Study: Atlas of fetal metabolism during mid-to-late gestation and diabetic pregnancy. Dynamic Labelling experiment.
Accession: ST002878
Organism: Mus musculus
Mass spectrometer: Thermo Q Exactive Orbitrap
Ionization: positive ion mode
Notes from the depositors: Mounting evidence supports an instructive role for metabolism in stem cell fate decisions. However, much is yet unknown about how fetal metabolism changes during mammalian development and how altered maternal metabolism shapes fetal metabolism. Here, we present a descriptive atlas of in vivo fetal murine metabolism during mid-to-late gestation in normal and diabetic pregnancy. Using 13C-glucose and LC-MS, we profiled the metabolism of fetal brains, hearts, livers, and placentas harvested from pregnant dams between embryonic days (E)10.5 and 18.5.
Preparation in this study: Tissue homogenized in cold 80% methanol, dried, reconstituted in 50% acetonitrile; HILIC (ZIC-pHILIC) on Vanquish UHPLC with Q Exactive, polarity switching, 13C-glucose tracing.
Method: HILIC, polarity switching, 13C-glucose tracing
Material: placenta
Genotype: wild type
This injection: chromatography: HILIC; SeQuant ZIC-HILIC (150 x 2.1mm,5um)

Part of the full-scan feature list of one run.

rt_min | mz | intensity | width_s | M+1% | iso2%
11.46 | 313.9824 | 7.3e3 | 70 | - | -
11.46 | 433.1102 | 7.2e3 | 13 | - | -
11.46 | 329.1364 | 7.1e3 | 17 | - | -
11.46 | 330.0720 | 7.1e3 | 43 | - | -
11.46 | 238.1656 | 6.8e3 | 13 | - | -
11.46 | 237.1431 | 6.3e3 | 13 | - | -
11.46 | 468.2664 | 6.2e3 | 17 | - | -
11.46 | 605.9440 | 5.5e3 | 13 | - | -
11.46 | 378.9013 | 4.8e3 | 30 | - | -
11.46 | 197.1280 | 4.6e3 | 33 | - | -
11.52 | 144.9272 | 3.3e4 | 50 | - | -
11.52 | 240.1532 | 2.8e4 | 17 | - | -
11.52 | 220.9247 | 2.6e4 | 57 | - | -
11.52 | 462.2463 | 2.2e4 | 24 | 33 | -
11.52 | 221.1584 | 2.0e4 | 17 | - | -
11.52 | 116.0981 | 1.8e4 | 17 | - | -
11.52 | 251.1459 | 1.6e4 | 17 | - | -
11.52 | 319.1604 | 1.1e4 | 27 | - | -
11.52 | 274.9434 | 9.9e3 | 47 | - | -
11.52 | 361.1525 | 7.0e3 | 13 | - | -
11.52 | 400.8857 | 5.7e3 | 40 | - | -
11.52 | 136.0867 | 4.5e3 | 50 | - | -
11.52 | 207.9717 | 4.3e3 | 17 | - | -
11.52 | 242.1574 | 4.1e3 | 27 | - | -
11.57 | 114.0663 | 5.9e4 | 142 | - | -
11.57 | 250.0375 | 4.2e4 | 20 | - | -
11.57 | 304.8986 | 1.6e4 | 50 | - | -
11.57 | 272.0191 | 1.4e4 | 20 | - | -
11.57 | 218.9359 | 5.5e3 | 37 | - | -
11.57 | 97.0287 | 4.9e3 | 13 | - | -
11.57 | 125.0596 | 4.6e3 | 50 | - | -
11.57 | 401.2461 | 4.0e3 | 30 | - | -
11.63 | 405.0081 | 5.4e4 | 17 | - | -
11.63 | 193.0943 | 4.1e4 | 50 | 12 | -
11.63 | 603.0217 | 3.6e4 | 13 | - | -
11.63 | 598.0663 | 1.8e4 | 13 | - | -
11.63 | 625.0031 | 1.7e4 | 13 | - | -
11.63 | 405.1984 | 1.6e4 | 83 | - | -
11.63 | 234.9170 | 8.0e3 | 43 | - | -
11.63 | 168.9458 | 7.7e3 | 50 | - | -
11.63 | 180.9036 | 6.4e3 | 66 | - | -
11.63 | 316.1873 | 5.9e3 | 53 | - | -
11.63 | 274.9097 | 3.7e3 | 30 | - | -
11.68 | 413.2115 | 1.3e4 | 20 | - | -
11.68 | 374.9020 | 1.2e4 | 43 | - | -
11.68 | 470.2692 | 9.4e3 | 17 | - | -
11.68 | 375.9362 | 6.3e3 | 40 | - | -
11.68 | 257.9669 | 6.0e3 | 47 | - | -
11.68 | 297.9594 | 4.4e3 | 47 | - | -
11.74 | 260.1711 | 2.1e4 | 17 | - | -
11.74 | 459.6159 | 1.7e4 | 13 | - | -
11.74 | 89.0713 | 3.7e3 | 33 | - | -
11.79 | 347.1415 | 9.7e4 | 16 | 16 | -
11.79 | 499.0786 | 2.9e4 | 16 | - | -
11.79 | 123.5943 | 2.6e4 | 20 | - | -
11.79 | 204.1337 | 2.4e4 | 20 | - | -
11.79 | 247.1778 | 2.0e4 | 16 | - | -
11.79 | 268.1624 | 1.4e4 | 13 | - | -
11.79 | 131.0822 | 1.2e4 | 20 | - | -
11.79 | 521.0603 | 1.1e4 | 13 | - | -
11.79 | 354.0346 | 8.4e3 | 149 | - | -
11.79 | 212.1271 | 5.2e3 | 23 | - | -
11.85 | 147.1059 | 8.7e4 | 13 | - | -
11.85 | 487.2120 | 7.3e4 | 17 | 29 | -
11.85 | 147.1175 | 5.2e4 | 23 | - | -
11.85 | 320.2170 | 4.6e4 | 27 | 27 | -
11.85 | 130.0902 | 3.5e4 | 20 | - | -
11.85 | 147.1041 | 3.2e4 | 17 | - | -
11.85 | 509.1940 | 3.1e4 | 16 | - | -
11.85 | 289.0527 | 2.5e4 | 17 | - | -
11.85 | 273.0677 | 2.4e4 | 23 | - | -
11.85 | 147.1221 | 1.8e4 | 17 | - | -
11.85 | 369.1233 | 1.8e4 | 16 | - | -
11.85 | 575.2643 | 1.7e4 | 17 | - | -
11.85 | 326.2372 | 1.3e4 | 30 | - | -
11.85 | 351.0445 | 1.2e4 | 20 | - | -
11.85 | 147.1018 | 1.1e4 | 17 | - | -
11.85 | 367.0300 | 1.1e4 | 17 | - | -
11.85 | 363.1148 | 1.1e4 | 13 | - | -
11.85 | 225.0896 | 1.1e4 | 23 | - | -
11.85 | 229.1539 | 9.9e3 | 13 | - | -
11.85 | 189.0811 | 9.3e3 | 20 | - | -
11.85 | 285.0687 | 7.7e3 | 23 | - | -
11.85 | 275.2070 | 7.6e3 | 23 | - | -
11.85 | 553.1141 | 6.6e3 | 13 | - | -
11.85 | 714.7261 | 6.5e3 | 27 | - | -
11.85 | 465.1268 | 6.3e3 | 20 | - | -
11.85 | 207.0919 | 5.9e3 | 20 | - | -
11.85 | 131.1623 | 5.8e3 | 43 | - | -
11.90 | 527.2503 | 8.6e4 | 13 | - | -
11.90 | 293.2174 | 7.2e4 | 13 | - | -
11.90 | 185.0683 | 7.1e4 | 20 | - | -
11.90 | 212.1050 | 6.2e4 | 26 | - | -
11.90 | 112.0759 | 5.7e4 | 20 | - | -
11.90 | 207.0503 | 5.6e4 | 20 | - | -
11.90 | 101.1076 | 5.4e4 | 20 | - | -
11.90 | 155.1064 | 4.8e4 | 126 | - | -
11.90 | 102.0916 | 4.6e4 | 93 | - | -
11.90 | 315.1994 | 3.8e4 | 17 | - | -
11.90 | 402.1635 | 3.7e4 | 20 | - | -
11.90 | 311.0345 | 3.2e4 | 20 | - | -
11.90 | 423.1816 | 2.4e4 | 20 | - | -
11.90 | 413.1627 | 2.4e4 | 13 | - | -
11.90 | 363.0456 | 2.3e4 | 26 | - | -
11.90 | 375.1369 | 2.1e4 | 17 | - | -
11.90 | 152.0678 | 1.7e4 | 23 | - | -
11.90 | 337.1813 | 1.7e4 | 13 | - | -
11.90 | 385.0275 | 1.7e4 | 26 | - | -
11.90 | 111.0919 | 1.6e4 | 20 | - | -
11.90 | 369.0551 | 1.4e4 | 20 | - | -
11.90 | 479.1210 | 1.3e4 | 17 | - | -
11.90 | 469.0142 | 1.3e4 | 17 | - | -
11.90 | 170.0915 | 1.3e4 | 20 | - | -
11.90 | 435.1451 | 1.1e4 | 13 | - | -
11.90 | 173.1089 | 1.1e4 | 20 | - | -
11.90 | 272.0712 | 9.2e3 | 17 | - | -
11.90 | 347.0734 | 9.1e3 | 13 | - | -
11.90 | 431.0109 | 8.0e3 | 13 | - | -
11.90 | 271.1428 | 7.9e3 | 20 | - | -
11.90 | 113.1092 | 7.4e3 | 43 | - | -
11.90 | 389.0117 | 5.9e3 | 20 | - | -
11.90 | 416.0267 | 5.5e3 | 27 | - | -
11.90 | 120.0809 | 4.7e3 | 40 | - | -
11.90 | 151.0853 | 4.7e3 | 73 | - | -
11.96 | 174.1234 | 4.4e4 | 16 | - | -
11.96 | 399.1554 | 2.1e4 | 23 | - | -
11.96 | 621.1918 | 1.1e4 | 46 | - | -
11.96 | 502.9966 | 7.2e3 | 23 | - | -
11.96 | 94.0655 | 7.1e3 | 400 | - | -
11.96 | 225.1229 | 7.1e3 | 89 | - | -
11.96 | 481.0148 | 6.7e3 | 17 | - | -
11.96 | 215.1020 | 5.6e3 | 23 | - | -
12.02 | 231.0686 | 5.7e4 | 33 | - | -
12.02 | 247.0425 | 1.1e4 | 26 | - | -
12.07 | 72.0813 | 7.1e4 | 43 | 8 | -
12.07 | 297.0400 | 1.2e4 | 40 | - | -
12.07 | 128.0817 | 4.3e3 | 64 | - | -
12.18 | 70.0645 | 1.2e4 | 10 | - | -
12.24 | 88.0761 | 8.5e4 | 13 | - | -
12.24 | 175.1044 | 1.4e4 | 20 | - | -
12.24 | 113.1093 | 9.6e3 | 74 | - | -
12.24 | 163.1156 | 8.0e3 | 105 | - | -
12.24 | 136.0755 | 6.4e3 | 203 | - | -
12.24 | 198.9433 | 4.7e3 | 126 | - | -
12.29 | 112.0871 | 7.8e4 | 26 | - | -
12.29 | 120.1019 | 7.5e4 | 40 | - | -
12.29 | 175.1289 | 5.4e4 | 23 | - | -
12.29 | 175.1312 | 1.9e4 | 23 | - | -
12.29 | 112.1082 | 1.3e4 | 140 | - | -
12.29 | 70.0658 | 1.2e4 | 16 | - | -
12.29 | 175.1384 | 9.3e3 | 17 | - | -
12.29 | 131.1290 | 9.0e3 | 20 | - | -
12.29 | 158.1173 | 8.4e3 | 160 | - | -
12.29 | 714.6404 | 7.3e3 | 20 | - | -
12.29 | 166.1073 | 6.9e3 | 46 | - | -
12.29 | 155.9901 | 6.8e3 | 69 | - | -
12.29 | 191.1637 | 6.4e3 | 59 | - | -
12.29 | 828.2521 | 6.3e3 | 23 | - | -
12.29 | 308.2168 | 4.5e3 | 46 | - | -
12.29 | 74.0235 | 4.4e3 | 30 | - | -
12.34 | 157.1082 | 6.3e4 | 20 | - | -
12.34 | 179.0897 | 5.6e4 | 17 | - | -
12.34 | 70.0650 | 3.5e4 | 20 | - | -
12.34 | 219.1082 | 2.9e4 | 20 | - | -
12.34 | 213.0743 | 2.4e4 | 17 | - | -
12.34 | 114.1027 | 2.2e4 | 23 | - | -
12.34 | 235.0563 | 1.9e4 | 13 | - | -
12.34 | 241.0639 | 1.8e4 | 13 | - | -
12.34 | 180.0736 | 1.4e4 | 16 | - | -
12.34 | 259.0747 | 1.3e4 | 16 | - | -
12.34 | 146.1649 | 1.2e4 | 69 | - | -
12.34 | 242.9067 | 1.0e4 | 163 | - | -
12.34 | 180.9036 | 8.9e3 | 26 | - | -
12.34 | 391.0513 | 7.3e3 | 13 | - | -
12.34 | 404.8574 | 6.1e3 | 26 | - | -
12.34 | 185.1173 | 5.6e3 | 43 | - | -
12.34 | 138.0660 | 5.2e3 | 23 | - | -
12.34 | 156.1381 | 5.2e3 | 63 | - | -
12.34 | 199.1437 | 4.8e3 | 190 | - | -
12.34 | 140.1067 | 4.8e3 | 53 | - | -
12.34 | 155.1176 | 3.8e3 | 23 | - | -
12.40 | 175.1249 | 9.4e4 | 26 | - | -
12.40 | 109.1014 | 5.1e4 | 135 | - | -
12.40 | 253.0957 | 1.9e4 | 23 | - | -
12.40 | 144.6048 | 1.3e4 | 20 | - | -
12.40 | 119.0855 | 8.8e3 | 78 | - | -
12.40 | 87.0787 | 8.1e3 | 13 | - | -
12.40 | 212.1640 | 7.1e3 | 283 | - | -
12.40 | 217.0811 | 6.4e3 | 59 | - | -
12.40 | 73.0634 | 6.2e3 | 43 | - | -
12.40 | 183.1379 | 6.0e3 | 83 | - | -
12.40 | 302.9161 | 5.6e3 | 115 | - | -
12.40 | 156.1099 | 5.3e3 | 196 | - | -
12.40 | 157.0857 | 5.3e3 | 120 | - | -
12.40 | 206.0891 | 4.8e3 | 206 | - | -
12.40 | 141.0656 | 4.7e3 | 105 | - | -
12.40 | 209.0596 | 4.2e3 | 140 | - | -
12.40 | 354.2093 | 4.0e3 | 176 | - | -
12.40 | 256.0585 | 3.7e3 | 20 | - | -
12.46 | 117.0700 | 9.1e3 | 273 | - | -
12.46 | 212.1272 | 7.1e3 | 60 | - | -
12.46 | 138.0548 | 6.9e3 | 207 | - | -
12.46 | 151.0500 | 5.6e3 | 70 | - | -
12.46 | 135.0763 | 4.9e3 | 153 | - | -
12.46 | 103.9558 | 4.3e3 | 37 | - | -
12.51 | 212.0792 | 1.6e4 | 69 | - | -
12.51 | 121.1053 | 6.9e3 | 129 | - | -
12.51 | 618.0715 | 5.7e3 | 36 | - | -
12.51 | 169.1335 | 4.7e3 | 36 | - | -
12.51 | 102.1280 | 4.2e3 | 82 | - | -
12.51 | 139.0864 | 3.6e3 | 39 | - | -
12.51 | 295.9719 | 3.6e3 | 133 | - | -
12.56 | 360.0317 | 8.4e4 | 13 | - | -
12.56 | 555.1449 | 7.4e4 | 13 | - | -
12.56 | 276.0706 | 6.2e4 | 13 | - | -
12.56 | 286.0550 | 6.0e4 | 13 | - | -
12.56 | 388.0214 | 5.3e4 | 13 | - | -
12.56 | 258.0602 | 4.0e4 | 13 | - | -
12.56 | 194.0445 | 2.9e4 | 13 | - | -
12.56 | 212.0552 | 1.9e4 | 13 | - | -
12.56 | 382.0137 | 1.8e4 | 13 | - | -
12.56 | 410.0036 | 1.7e4 | 13 | - | -
12.56 | 168.0686 | 1.5e4 | 180 | - | -
12.56 | 464.0028 | 1.2e4 | 13 | - | -
12.56 | 577.1267 | 9.8e3 | 13 | - | -
12.56 | 315.0788 | 7.0e3 | 23 | - | -
12.56 | 190.0498 | 6.4e3 | 203 | - | -
12.56 | 105.0742 | 5.9e3 | 113 | - | -
12.56 | 193.1583 | 5.3e3 | 153 | - | -
12.56 | 228.1227 | 5.2e3 | 150 | - | -
12.56 | 197.1533 | 5.0e3 | 73 | - | -
12.62 | 154.1224 | 4.9e3 | 227 | - | -
12.62 | 395.9184 | 4.5e3 | 133 | - | -
12.62 | 157.1221 | 4.3e3 | 164 | - | -
12.67 | 211.1163 | 3.8e4 | 16 | - | -
12.67 | 400.2218 | 2.1e4 | 20 | - | -
12.67 | 233.0977 | 1.1e4 | 16 | - | -
12.67 | 126.1026 | 1.0e4 | 20 | - | -
12.67 | 391.9595 | 1.0e4 | 139 | - | -
12.67 | 139.1228 | 5.2e3 | 190 | - | -
12.73 | 190.1314 | 6.2e4 | 20 | - | -
12.73 | 212.1054 | 3.1e4 | 150 | - | -
12.73 | 189.1432 | 2.8e4 | 17 | - | -
12.73 | 172.1078 | 2.6e4 | 20 | - | -
12.73 | 189.1417 | 2.1e4 | 20 | - | -
12.73 | 189.1231 | 1.2e4 | 23 | - | -
12.73 | 153.1020 | 4.2e3 | 123 | - | -
12.73 | 242.1575 | 3.9e3 | 157 | - | -
12.73 | 111.0919 | 3.5e3 | 100 | - | -
12.78 | 396.9150 | 1.9e4 | 146 | - | -
12.78 | 454.8683 | 6.4e3 | 113 | - | -
12.78 | 164.9203 | 5.8e3 | 69 | - | -
12.78 | 215.1637 | 5.0e3 | 201 | - | -
12.78 | 508.0009 | 4.2e3 | 99 | - | -
12.78 | 197.1279 | 4.1e3 | 27 | - | -
12.78 | 434.0372 | 4.1e3 | 113 | - | -
12.78 | 186.1488 | 3.8e3 | 45 | - | -
12.78 | 319.9374 | 3.8e3 | 100 | - | -
12.78 | 158.0962 | 3.2e3 | 41 | - | -
12.78 | 168.1017 | 3.0e3 | 27 | - | -
12.83 | 144.9272 | 5.0e4 | 84 | - | -
12.83 | 382.8756 | 1.5e4 | 157 | 26 | -
12.83 | 127.0866 | 5.7e3 | 263 | - | -
12.83 | 256.2627 | 3.6e3 | 157 | - | -
12.83 | 116.1071 | 3.6e3 | 186 | - | -
12.83 | 212.1176 | 3.1e3 | 27 | - | -
12.89 | 322.9094 | 9.2e3 | 153 | - | -
12.89 | 176.9612 | 6.9e3 | 125 | - | -
12.89 | 112.0759 | 6.7e3 | 407 | - | -
12.89 | 402.8752 | 4.1e3 | 85 | - | -
12.89 | 280.9345 | 3.8e3 | 59 | - | -
12.95 | 120.1019 | 1.0e5 | 123 | - | -
12.95 | 81.0452 | 3.6e3 | 150 | - | -
12.95 | 118.0820 | 2.9e3 | 127 | - | -
13.01 | 252.1625 | 2.5e4 | 21 | 32 | -
13.01 | 140.9588 | 7.2e3 | 160 | - | -
13.07 | 261.1205 | 9.5e3 | 127 | - | -
13.07 | 243.9359 | 4.2e3 | 127 | - | -
13.07 | 828.2543 | 4.0e3 | 21 | - | -
13.07 | 414.8756 | 3.4e3 | 79 | - | -
13.07 | 136.0868 | 3.1e3 | 30 | - | -
13.12 | 193.0944 | 5.8e4 | 120 | - | -
13.12 | 212.0751 | 4.2e3 | 28 | - | -
13.12 | 277.1790 | 4.0e3 | 177 | - | -
13.12 | 124.0870 | 3.3e3 | 17 | - | -
13.18 | 364.8648 | 3.8e3 | 107 | - | -
13.18 | 151.0864 | 2.9e3 | 28 | - | -
13.18 | 504.8588 | 2.9e3 | 52 | - | -
13.24 | 300.9280 | 8.4e3 | 146 | - | -
13.24 | 303.9023 | 6.5e3 | 147 | - | -
13.24 | 335.1566 | 3.9e3 | 62 | - | -
13.30 | 202.0681 | 7.9e3 | 177 | - | -
13.30 | 203.1066 | 4.2e3 | 151 | - | -
13.30 | 221.0166 | 3.4e3 | 97 | - | -
13.36 | 304.8986 | 1.9e4 | 157 | - | -
13.36 | 313.9329 | 2.7e3 | 17 | - | -
13.36 | 79.0240 | 2.7e3 | 21 | - | -
13.41 | 300.8841 | 6.8e3 | 134 | - | -
13.41 | 338.8689 | 4.6e3 | 114 | - | -
13.47 | 209.0684 | 1.6e4 | 106 | - | -
13.47 | 278.9023 | 1.2e4 | 153 | - | -
13.47 | 194.0979 | 5.1e3 | 110 | - | -
13.47 | 156.1382 | 3.4e3 | 107 | - | -
13.47 | 380.8935 | 3.2e3 | 69 | - | -
13.47 | 278.2015 | 2.9e3 | 35 | - | -
13.53 | 515.9854 | 3.9e3 | 104 | - | -
13.53 | 177.1271 | 3.7e3 | 117 | - | -
13.53 | 474.8916 | 3.5e3 | 72 | - | -
13.53 | 105.0701 | 3.4e3 | 117 | - | -
13.53 | 123.9643 | 3.3e3 | 104 | - | -
13.53 | 320.8724 | 3.3e3 | 87 | - | -
13.53 | 188.1281 | 3.2e3 | 120 | - | -
13.65 | 313.9824 | 8.2e3 | 143 | - | -
13.65 | 252.0481 | 6.6e3 | 130 | - | -
13.65 | 251.0539 | 5.7e3 | 127 | - | -
13.65 | 115.9642 | 5.2e3 | 117 | - | -
13.65 | 196.0802 | 4.9e3 | 170 | - | -
13.65 | 277.9568 | 4.6e3 | 104 | - | -
13.65 | 401.2463 | 4.3e3 | 170 | - | -
13.65 | 137.0247 | 4.1e3 | 170 | - | -
13.65 | 195.1378 | 3.7e3 | 107 | - | -
13.65 | 412.8881 | 3.7e3 | 62 | - | -
13.65 | 312.9435 | 3.7e3 | 83 | - | -
13.65 | 334.9598 | 3.1e3 | 52 | - | -
13.65 | 234.0889 | 3.0e3 | 107 | - | -
13.65 | 138.0660 | 2.7e3 | 31 | - | -
13.65 | 155.0813 | 2.7e3 | 56 | - | -
13.71 | 95.0607 | 8.0e4 | 115 | - | -
13.71 | 212.1113 | 6.5e3 | 127 | - | -
13.71 | 212.1144 | 3.8e3 | 69 | - | -
13.71 | 468.8529 | 3.1e3 | 49 | - | -
13.71 | 197.1281 | 3.0e3 | 52 | - | -
13.76 | 311.9441 | 1.9e4 | 123 | - | -
13.76 | 251.9776 | 3.8e3 | 48 | - | -
13.76 | 113.0962 | 3.6e3 | 117 | - | -
13.76 | 203.0523 | 3.1e3 | 52 | - | -
13.76 | 165.0908 | 2.5e3 | 38 | - | -
13.82 | 305.8983 | 3.8e3 | 110 | - | -
13.82 | 496.8684 | 3.4e3 | 87 | - | -
13.82 | 149.1323 | 3.3e3 | 49 | - | -
13.82 | 438.8830 | 3.3e3 | 87 | - | -
13.88 | 212.1272 | 4.6e3 | 76 | - | -
13.88 | 238.1794 | 4.1e3 | 116 | - | -
13.88 | 125.0597 | 4.1e3 | 147 | - | -
13.88 | 321.9127 | 3.0e3 | 104 | - | -
13.93 | 212.0864 | 3.1e4 | 126 | - | -
13.93 | 318.9379 | 1.9e4 | 146 | - | -
13.93 | 452.8793 | 1.6e4 | 117 | 24 | -
13.93 | 378.8994 | 1.1e4 | 124 | - | -
13.93 | 293.9334 | 9.2e3 | 117 | - | -
13.93 | 400.8859 | 8.4e3 | 153 | - | -
13.93 | 119.0856 | 7.1e3 | 233 | - | -
13.93 | 338.9069 | 7.0e3 | 107 | - | -
13.93 | 280.9828 | 5.5e3 | 127 | - | -
13.93 | 335.9438 | 4.5e3 | 120 | - | -
13.93 | 370.2325 | 4.1e3 | 170 | - | -
13.93 | 332.1844 | 3.5e3 | 71 | - | -
13.93 | 291.1697 | 2.3e3 | 45 | - | -
13.99 | 233.9671 | 2.4e4 | 130 | - | -
13.99 | 257.9671 | 1.4e4 | 147 | - | -
13.99 | 334.9102 | 6.4e3 | 136 | - | -
13.99 | 300.1941 | 4.9e3 | 134 | - | -
13.99 | 353.9198 | 3.3e3 | 69 | - | -
13.99 | 398.8498 | 3.1e3 | 52 | - | -
13.99 | 171.1011 | 3.0e3 | 86 | - | -
13.99 | 368.8941 | 2.7e3 | 34 | - | -
13.99 | 85.0652 | 2.6e3 | 28 | - | -
14.04 | 169.1334 | 3.8e3 | 107 | - | -
14.04 | 229.1989 | 3.7e3 | 140 | - | -
14.04 | 314.1783 | 3.5e3 | 110 | - | -
14.04 | 224.1274 | 3.4e3 | 124 | - | -
14.04 | 394.8754 | 2.7e3 | 38 | - | -
14.10 | 198.0007 | 1.8e4 | 134 | - | -
14.10 | 351.9364 | 1.6e4 | 147 | - | -
14.10 | 274.9933 | 8.4e3 | 136 | - | -
14.10 | 256.9330 | 5.6e3 | 147 | - | -
14.10 | 250.9936 | 4.6e3 | 100 | - | -
14.10 | 305.0402 | 3.7e3 | 77 | - | -
14.10 | 151.0864 | 2.9e3 | 58 | - | -
14.10 | 186.1851 | 2.7e3 | 20 | - | -
14.10 | 153.0504 | 2.3e3 | 18 | - | -
14.16 | 179.9900 | 5.4e3 | 173 | - | -
14.16 | 545.9967 | 4.3e3 | 90 | - | -
14.16 | 87.0445 | 2.6e3 | 31 | - | -
14.16 | 251.2001 | 2.4e3 | 28 | - | -
14.22 | 212.1085 | 1.2e4 | 170 | - | -
14.22 | 218.9359 | 8.7e3 | 143 | - | -
14.22 | 139.0864 | 2.7e3 | 21 | - | -
14.28 | 375.9362 | 1.2e4 | 123 | - | -
14.28 | 174.0007 | 1.2e4 | 147 | - | -
14.28 | 297.9595 | 1.1e4 | 127 | - | -
14.28 | 197.0167 | 1.1e4 | 157 | - | -
14.28 | 256.9831 | 8.7e3 | 170 | - | -
14.28 | 390.8762 | 7.0e3 | 87 | - | -
14.28 | 113.1093 | 6.4e3 | 171 | - | -
14.28 | 556.8521 | 3.6e3 | 83 | - | -
14.28 | 138.0912 | 3.1e3 | 110 | - | -
14.28 | 99.0807 | 2.8e3 | 45 | - | -
14.34 | 143.0394 | 4.3e4 | 200 | - | -
14.34 | 352.9205 | 2.2e4 | 130 | - | -
